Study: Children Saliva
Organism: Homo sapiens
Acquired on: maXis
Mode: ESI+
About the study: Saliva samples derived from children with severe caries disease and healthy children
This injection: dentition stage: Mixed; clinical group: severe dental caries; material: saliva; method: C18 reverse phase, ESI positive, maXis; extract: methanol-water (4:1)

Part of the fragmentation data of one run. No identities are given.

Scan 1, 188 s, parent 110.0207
78.002:34 81.938:31 87.006:48 90.007:43 96.995:48 110.020:100

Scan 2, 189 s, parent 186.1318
114.954:20 115.962:20 127.074:15 127.101:5 130.121:30 131.067:20 131.108:31 135.950:21 151.111:17 156.085:26 158.118:19 161.974:22 162.101:8 163.116:100 163.940:13 164.112:32 168.102:23 181.952:23

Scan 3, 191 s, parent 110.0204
98.511:100 99.019:29 110.020:78

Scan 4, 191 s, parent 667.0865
195.097:6 265.985:10 269.123:6 331.955:15 371.985:8 385.191:10 391.716:7 393.967:9 433.217:7 476.736:9 477.984:6 539.996:13 541.010:8 622.024:100 623.032:14 624.030:5 647.464:6 647.936:6

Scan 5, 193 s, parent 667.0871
211.940:11 226.968:8 227.922:11 228.122:11 269.932:9 327.169:10 335.830:11 393.972:12 399.661:14 428.997:7 493.139:10 538.165:11 564.289:13 589.341:19 615.878:10 622.033:100 622.099:10 623.044:25

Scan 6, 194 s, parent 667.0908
175.043:5 233.974:6 249.933:7 250.971:8 269.948:9 289.940:7 319.025:5 330.960:6 354.868:6 354.937:12 371.158:9 423.283:7 456.986:6 477.992:6 622.027:100 622.087:15 623.034:18 657.476:6

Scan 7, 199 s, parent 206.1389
109.102:36 158.120:49 170.114:20 177.005:32 177.089:24 188.124:44 189.134:17 206.140:100

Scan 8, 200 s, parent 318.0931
154.095:13 162.090:20 187.023:30 210.984:9 216.050:100 226.050:16 230.930:12 237.163:5 246.048:20 247.061:14 254.834:23 258.053:23 259.010:15 275.098:14 286.207:22 287.088:19 301.156:9 307.914:19

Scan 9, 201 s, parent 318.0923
151.092:14 164.062:14 167.017:31 187.019:17 190.097:13 192.886:13 200.937:11 216.050:100 226.053:30 244.060:12 246.057:30 256.246:17 258.064:56 259.061:19 276.884:17 284.154:14 287.075:12 318.092:15

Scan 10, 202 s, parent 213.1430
111.038:15 113.011:18 125.982:9 130.090:3 130.876:3 131.926:21 145.052:15 168.007:7 195.129:35 197.108:9 213.143:100

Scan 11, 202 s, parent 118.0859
112.983:15 118.086:100

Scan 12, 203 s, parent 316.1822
149.054:3 150.063:2 163.073:100 164.078:6 177.089:16 178.079:3 207.106:6 209.118:8 239.127:39 240.119:6 247.036:3 283.152:5 285.169:7 292.007:2

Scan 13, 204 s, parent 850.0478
227.929:21 230.923:16 244.084:15 329.173:19 333.079:14 368.933:15 369.938:15 458.006:24 521.004:14 563.056:17 563.973:33 596.464:19 675.967:24 690.375:15 696.007:13 807.994:100 809.012:37 850.039:57

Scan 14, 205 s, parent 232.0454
95.045:4 103.051:21 165.947:20 167.016:95 187.103:6 187.847:13 192.947:13 212.035:61 213.041:16 214.084:22 230.046:100 232.049:66

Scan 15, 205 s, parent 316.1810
135.119:9 163.074:100 177.087:36 185.059:15 207.092:22 209.087:5 209.114:23 239.119:15 240.025:13 240.129:31 240.878:14 240.951:18 253.174:11 278.996:17 283.152:38 298.109:15 314.085:48

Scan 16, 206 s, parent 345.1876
123.086:11 163.073:100 177.088:73 178.087:14 193.101:10 207.097:74 209.117:10 226.868:9 239.093:11 239.122:53 249.002:11 269.136:39 283.150:28 284.149:10 287.098:11 303.917:7 315.174:24 345.193:10

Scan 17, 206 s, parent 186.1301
99.064:13 101.042:10 127.094:14 128.953:15 145.102:30 145.919:6 158.118:15 162.009:15 163.117:100 166.954:16 167.069:13 168.101:8 181.039:10

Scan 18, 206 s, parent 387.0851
95.086:10 155.015:19 167.020:10 178.081:7 191.045:12 193.102:22 194.108:10 211.057:12 215.174:7 222.130:9 286.091:10 332.047:7 345.178:8 345.237:9 356.138:13 369.151:11 382.813:10 387.083:100

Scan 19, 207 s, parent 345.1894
123.102:7 163.072:62 164.073:8 177.088:84 193.081:6 193.127:9 207.098:100 208.106:6 225.144:6 230.097:7 239.128:20 240.147:6 253.141:22 269.136:30 271.140:7 283.156:22 298.881:7 315.176:6

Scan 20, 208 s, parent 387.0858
137.061:32 164.075:32 166.035:21 189.021:23 200.988:24 208.091:21 225.086:16 263.109:28 287.089:27 293.130:22 308.084:15 323.204:17 341.917:16 355.173:18 357.183:24 360.258:18 385.203:22 387.083:100

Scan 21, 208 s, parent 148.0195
130.012:100 131.012:40 148.018:77

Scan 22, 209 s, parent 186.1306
109.064:37 112.074:24 140.076:21 144.919:15 145.106:19 163.113:87 163.159:17 165.114:22 181.112:27 182.008:28 186.132:100

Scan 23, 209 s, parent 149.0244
121.026:8 130.012:11 132.003:9 133.013:3 134.097:2 149.022:100

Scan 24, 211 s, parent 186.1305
97.969:14 103.057:14 104.063:30 127.093:21 128.952:43 131.000:17 139.114:12 141.002:13 145.100:35 146.102:16 163.082:13 163.116:100 163.949:19 164.112:10 168.024:12 171.137:10 179.985:17 186.127:75

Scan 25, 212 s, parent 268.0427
97.102:43 124.002:33 150.931:48 151.992:38 163.070:45 222.065:32 228.029:100 250.070:43 256.937:44 264.996:11

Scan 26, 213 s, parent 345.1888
102.075:17 127.078:22 163.072:49 177.087:100 184.036:20 207.039:20 207.097:55 208.097:16 239.123:61 253.150:19 257.100:15 269.135:41 281.053:18 283.150:28 286.949:15 327.034:18 335.018:14 343.257:18

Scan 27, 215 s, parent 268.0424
111.117:11 121.069:10 121.099:8 137.099:8 195.080:9 226.251:6 227.212:10 236.159:11 241.143:17 249.051:11 268.042:100

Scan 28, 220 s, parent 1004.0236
311.940:17 354.002:29 467.764:20 527.998:17 549.762:17 612.981:19 658.410:36 671.592:16 702.984:24 704.123:17 789.673:18 835.814:25 852.999:19 922.014:26 943.989:100 945.021:27 946.735:32 974.315:17

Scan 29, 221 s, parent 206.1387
102.056:90 149.948:100 187.073:89

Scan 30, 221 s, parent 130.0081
129.052:25 129.942:15 130.007:100 130.091:37

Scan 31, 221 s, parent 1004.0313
240.100:15 400.193:13 512.294:6 657.849:11 659.756:7 674.766:7 684.860:7 751.735:12 844.881:10 863.807:13 878.705:12 932.309:10 938.575:6 943.997:100 944.984:55 945.045:9 946.022:9 946.968:7

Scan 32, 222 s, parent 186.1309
127.097:12 136.955:8 141.953:8 144.954:12 145.106:25 145.954:8 156.983:7 163.113:100 163.162:6 163.190:5 164.000:8 164.113:9 164.962:6 167.137:7 171.138:12 181.128:7 181.946:6 186.131:45

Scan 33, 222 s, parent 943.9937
197.012:9 306.753:14 361.913:13 384.899:10 486.807:13 573.826:14 678.861:11 732.766:11 769.810:9 779.521:11 806.311:17 823.862:10 862.606:12 865.169:13 882.939:9 887.992:9 895.125:10 944.006:100

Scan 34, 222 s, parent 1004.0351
137.061:14 484.970:14 492.867:9 515.767:11 641.837:10 691.662:9 719.932:12 771.305:17 789.859:14 809.168:9 922.006:9 943.987:100 945.019:28 946.012:9 947.234:14 956.360:8 958.080:9 983.882:8

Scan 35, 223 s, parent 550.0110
99.037:19 116.962:43 136.982:32 166.935:24 227.917:29 293.020:20 300.865:19 319.933:19 350.971:27 456.208:18 482.498:22 508.998:22 512.691:18 517.980:21 526.997:100 527.503:22 527.990:26 533.233:24

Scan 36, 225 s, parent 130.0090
79.001:100

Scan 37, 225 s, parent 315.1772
120.040:27 125.060:17 177.086:100 178.091:39 207.102:80 210.927:27 211.125:4 225.161:12 277.032:16 291.868:33 291.973:18 292.020:16 292.327:12 293.070:7 293.972:21 294.020:42

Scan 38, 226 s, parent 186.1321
98.973:11 99.046:19 100.063:11 105.069:9 127.093:33 145.104:28 163.116:81 163.141:11 163.940:12 167.104:7 181.003:15 186.131:100

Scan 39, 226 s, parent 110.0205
96.010:19 98.511:100 99.016:11 99.512:12 105.702:3 107.519:15 110.021:16

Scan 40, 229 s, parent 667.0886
227.933:7 245.887:7 306.848:9 345.373:11 393.986:12 418.272:7 458.287:6 478.011:6 520.069:7 540.016:11 541.054:7 558.028:7 561.246:8 574.065:6 592.516:7 615.044:6 622.023:100 622.073:18

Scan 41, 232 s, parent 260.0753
110.105:7 139.030:13 167.020:19 204.047:19 235.151:12 240.068:26 242.961:13 253.206:15 258.079:29 260.079:100

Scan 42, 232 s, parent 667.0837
282.968:7 299.955:9 300.791:5 313.203:6 353.946:9 363.853:7 393.965:11 413.968:5 477.989:6 509.455:7 540.001:8 548.857:11 605.956:6 614.766:6 621.947:5 622.029:100 623.032:33 624.044:5

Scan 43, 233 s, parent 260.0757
91.044:53 167.018:48 167.052:21 183.126:26 216.127:28 240.070:52 252.065:21 258.075:44 260.075:100

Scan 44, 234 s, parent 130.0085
97.006:19 130.009:100

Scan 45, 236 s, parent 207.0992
76.076:42 78.086:29 80.951:48 102.058:28 170.119:34 177.086:100 188.125:24

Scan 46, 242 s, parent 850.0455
228.115:13 259.058:14 291.934:15 340.918:10 431.946:16 589.096:11 635.947:11 675.984:32 690.101:9 717.774:12 741.838:10 785.802:13 790.076:11 808.002:100 808.234:12 808.996:18 848.298:15 850.053:14

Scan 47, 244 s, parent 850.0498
304.065:11 383.197:13 397.051:11 413.206:10 462.711:10 484.092:10 497.175:11 550.947:11 553.019:12 579.253:11 632.650:12 675.992:14 679.800:11 682.643:9 802.995:11 808.003:100 809.011:10 850.054:30

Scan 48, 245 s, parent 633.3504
163.076:17 165.090:21 177.088:100 207.095:49 239.126:21 269.135:25 283.153:62 287.142:27 301.170:38 337.208:18 345.069:26 455.087:28 510.267:20 559.269:19 571.294:17 601.319:34 615.347:19 631.109:20

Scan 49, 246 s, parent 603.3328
141.074:48 177.086:100 207.100:79 269.131:52 283.156:87 301.174:40 315.188:71 455.084:36 458.786:36 472.869:33 475.227:65 477.266:47 503.460:35 516.916:44 525.046:31 526.271:36 571.316:38 601.322:46

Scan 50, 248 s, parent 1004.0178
362.038:14 385.215:20 436.747:15 460.990:11 515.762:15 586.870:11 616.813:7 652.824:15 712.789:13 752.844:7 783.746:11 801.107:12 873.076:23 911.895:12 943.982:100 944.074:8 945.008:25 962.990:7

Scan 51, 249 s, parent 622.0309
229.922:5 234.933:3 246.932:5 254.925:5 267.940:3 272.937:3 280.072:3 289.948:6 365.147:5 393.965:5 398.962:3 457.984:3 477.976:4 496.003:4 540.009:12 541.979:5 558.019:4 622.029:100

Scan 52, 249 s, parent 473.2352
194.115:23 212.172:13 228.125:16 230.931:11 231.026:19 247.049:10 294.924:11 323.905:13 373.888:13 381.183:10 391.236:9 393.060:9 400.831:34 410.991:13 415.204:17 428.192:3 436.012:11 473.233:100

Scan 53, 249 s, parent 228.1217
135.948:17 163.940:38 186.964:56 187.116:21 187.146:32 188.986:36 190.918:32 192.997:23 209.048:22 228.125:100

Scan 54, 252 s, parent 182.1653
97.969:75 97.989:20 113.966:35 131.977:23 139.965:21 141.956:100 142.960:16 159.966:94 160.969:17 163.147:15 176.985:19

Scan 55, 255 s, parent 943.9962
217.083:15 276.154:15 391.091:14 415.124:15 446.961:26 504.909:10 519.774:17 558.128:14 583.051:18 606.964:10 611.063:16 628.851:16 687.003:11 698.229:18 700.814:13 773.024:17 940.016:13 943.994:100

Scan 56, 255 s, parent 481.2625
177.086:24 178.093:40 193.118:22 207.098:72 219.076:29 224.990:17 253.135:46 267.123:25 283.150:88 329.186:36 337.223:23 343.181:19 359.198:100 365.222:18 377.207:42 378.221:23 407.221:33 408.223:17

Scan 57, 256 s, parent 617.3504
163.072:4 165.086:25 176.080:5 177.090:21 195.100:32 207.098:39 254.141:5 271.153:37 283.150:32 284.155:10 315.176:11 329.201:5 359.204:30 360.203:5 585.323:100 585.380:4 586.323:25 587.330:4

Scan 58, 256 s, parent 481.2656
99.983:18 137.098:17 177.090:100 178.088:24 207.097:95 208.109:31 245.860:16 251.120:18 267.120:68 269.120:19 283.149:27 341.198:21 343.169:27 359.062:22 359.204:74 361.200:26 363.837:16 450.285:23

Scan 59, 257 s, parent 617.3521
177.088:65 195.098:69 207.101:76 283.149:100 283.182:20 285.168:18 289.155:18 290.981:23 315.172:31 359.200:19 415.038:19 544.454:26 553.289:24 557.197:19 575.978:19 585.325:98 586.340:25 587.336:33

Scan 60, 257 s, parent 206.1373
133.922:4 139.134:21 143.053:26 159.075:5 166.142:20 172.102:10 189.034:13 206.141:100
